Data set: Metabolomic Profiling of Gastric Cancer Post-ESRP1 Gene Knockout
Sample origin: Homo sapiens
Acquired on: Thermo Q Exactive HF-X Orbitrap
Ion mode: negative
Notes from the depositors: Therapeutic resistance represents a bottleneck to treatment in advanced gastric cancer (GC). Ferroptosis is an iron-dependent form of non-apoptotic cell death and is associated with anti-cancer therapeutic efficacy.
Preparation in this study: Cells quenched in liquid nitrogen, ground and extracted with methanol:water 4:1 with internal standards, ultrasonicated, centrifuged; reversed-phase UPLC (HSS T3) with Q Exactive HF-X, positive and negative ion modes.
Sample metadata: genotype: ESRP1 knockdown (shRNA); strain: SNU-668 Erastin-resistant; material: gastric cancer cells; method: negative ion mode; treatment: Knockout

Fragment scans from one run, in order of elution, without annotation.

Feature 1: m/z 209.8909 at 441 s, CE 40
61.9873 : 100

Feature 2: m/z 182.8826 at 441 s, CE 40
61.9872 : 100

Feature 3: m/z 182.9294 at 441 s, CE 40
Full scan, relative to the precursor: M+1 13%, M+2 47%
61.9872 : 100; 182.9295 : 58

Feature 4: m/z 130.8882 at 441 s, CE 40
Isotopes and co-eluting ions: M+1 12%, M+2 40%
130.8883 : 100; 130.8514 : 1; 130.9352 : 1

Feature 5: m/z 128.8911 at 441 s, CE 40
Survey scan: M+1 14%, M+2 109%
128.8912 : 100; 128.8562 : 1; 128.9362 : 1; 128.8459 : 1; 128.9287 : 1

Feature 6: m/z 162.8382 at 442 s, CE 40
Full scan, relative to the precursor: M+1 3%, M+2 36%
162.8384 : 100; 135.0065 : 1; 61.9873 : 1

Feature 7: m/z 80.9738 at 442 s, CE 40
80.9157 : 100; 80.8938 : 1

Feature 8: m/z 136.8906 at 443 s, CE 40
110.9250 : 100; 94.9300 : 27; 136.8914 : 14

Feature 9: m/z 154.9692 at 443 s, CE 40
61.9872 : 100

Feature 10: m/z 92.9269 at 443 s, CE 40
92.9269 : 100; 90.4953 : 4

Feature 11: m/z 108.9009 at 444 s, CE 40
108.9011 : 100; 65.1757 : 30; 68.6431 : 29

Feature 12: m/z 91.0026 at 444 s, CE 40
54.2439 : 100; 70.7020 : 94

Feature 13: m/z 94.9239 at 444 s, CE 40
94.9247 : 100; 94.9790 : 8

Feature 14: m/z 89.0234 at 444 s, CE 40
89.0233 : 100; 61.6692 : 4; 72.2669 : 3

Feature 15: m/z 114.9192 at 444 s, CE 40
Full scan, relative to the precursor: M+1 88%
99.9247 : 100; 114.9188 : 63; 100.9258 : 6

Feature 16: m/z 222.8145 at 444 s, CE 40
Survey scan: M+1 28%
128.8912 : 100; 130.8883 : 48; 129.8920 : 8; 222.8145 : 5

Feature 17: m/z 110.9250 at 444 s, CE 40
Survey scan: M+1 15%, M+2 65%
110.9249 : 100; 68.9945 : 1; 71.9918 : 1

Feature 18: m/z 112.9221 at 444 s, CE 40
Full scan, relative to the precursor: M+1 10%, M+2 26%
112.9222 : 100; 97.9307 : 3; 55.2460 : 1; 68.5568 : 1

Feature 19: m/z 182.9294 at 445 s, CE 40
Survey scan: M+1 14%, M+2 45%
61.9872 : 100; 182.9295 : 57

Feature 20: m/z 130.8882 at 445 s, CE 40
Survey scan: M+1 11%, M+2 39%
130.8883 : 100; 130.9240 : 1; 130.9350 : 1; 130.8430 : 1; 130.8501 : 1

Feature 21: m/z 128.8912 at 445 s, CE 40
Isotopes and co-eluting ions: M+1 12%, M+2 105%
128.8912 : 100; 128.8562 : 1; 128.9361 : 1; 128.8461 : 1

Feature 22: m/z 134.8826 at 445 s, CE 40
134.8829 : 100; 99.9242 : 5; 92.9587 : 2; 92.0242 : 1; 115.9791 : 1

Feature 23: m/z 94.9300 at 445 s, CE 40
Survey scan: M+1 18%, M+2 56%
94.9283 : 100; 91.8941 : 16; 51.2811 : 16

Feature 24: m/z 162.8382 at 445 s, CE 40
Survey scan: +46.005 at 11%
162.8387 : 100; 135.0059 : 24; 92.9587 : 5; 137.0027 : 4; 120.9542 : 3; 136.0077 : 3; 118.9737 : 2; 147.0443 : 2; 104.9591 : 2; 61.9871 : 2

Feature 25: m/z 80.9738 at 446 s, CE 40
80.9157 : 100

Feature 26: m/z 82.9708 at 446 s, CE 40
80.1451 : 100; 62.2138 : 78

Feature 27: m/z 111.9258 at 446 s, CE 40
111.9264 : 100; 63.5851 : 12; 65.0581 : 11

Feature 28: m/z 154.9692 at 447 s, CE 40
61.9873 : 100; 112.9222 : 14

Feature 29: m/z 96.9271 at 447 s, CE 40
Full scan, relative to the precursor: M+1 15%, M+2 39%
96.9271 : 100; 80.0630 : 55; 53.9712 : 47

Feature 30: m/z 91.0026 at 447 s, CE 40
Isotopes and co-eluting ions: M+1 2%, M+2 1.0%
55.1760 : 100
